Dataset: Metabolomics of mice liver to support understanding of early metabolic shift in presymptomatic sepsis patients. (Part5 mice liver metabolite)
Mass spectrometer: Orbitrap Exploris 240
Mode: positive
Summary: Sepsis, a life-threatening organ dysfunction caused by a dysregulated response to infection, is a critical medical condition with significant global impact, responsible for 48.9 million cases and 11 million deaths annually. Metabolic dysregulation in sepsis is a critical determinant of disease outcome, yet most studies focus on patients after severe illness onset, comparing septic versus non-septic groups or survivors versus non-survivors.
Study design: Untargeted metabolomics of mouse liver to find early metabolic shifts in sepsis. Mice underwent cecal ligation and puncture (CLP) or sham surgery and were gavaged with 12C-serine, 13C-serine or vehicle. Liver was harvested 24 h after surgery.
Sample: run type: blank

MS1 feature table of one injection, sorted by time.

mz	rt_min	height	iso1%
277.201	6.70	4.2e4	-
285.094	6.70	3.8e4	-
257.211	6.70	2.6e4	-
273.133	6.70	2.5e4	-
154.086	6.70	2.5e4	-
267.180	6.71	3.3e5	12
143.107	6.71	2.3e5	-
165.091	6.71	2.0e5	-
506.317	6.71	1.2e5	-
148.039	6.71	9.8e4	-
736.911	6.71	6.8e4	-
248.186	6.71	6.6e4	-
85.028	6.71	3.7e4	-
364.834	6.71	3.5e4	-
532.710	6.71	3.0e4	-
73.065	6.72	2.5e5	-
356.192	6.72	1.0e5	-
149.117	6.72	7.9e4	-
248.113	6.72	6.1e4	-
144.102	6.72	5.6e4	-
168.110	6.72	5.2e4	-
229.106	6.72	4.7e4	-
90.055	6.72	4.7e4	-
269.247	6.72	4.7e4	-
170.021	6.72	4.2e4	-
184.105	6.72	3.5e4	-
132.066	6.72	2.6e4	-
578.339	6.73	2.2e5	-
393.755	6.73	2.1e5	46
240.181	6.73	2.0e5	-
679.398	6.73	1.2e5	88
129.091	6.73	1.1e5	-
402.270	6.73	9.5e4	-
394.754	6.73	8.2e4	-
316.108	6.73	7.2e4	-
195.149	6.73	3.3e4	-
331.889	6.73	3.2e4	-
119.019	6.73	3.0e4	-
156.138	6.73	2.9e4	-
713.422	6.74	3.8e5	44
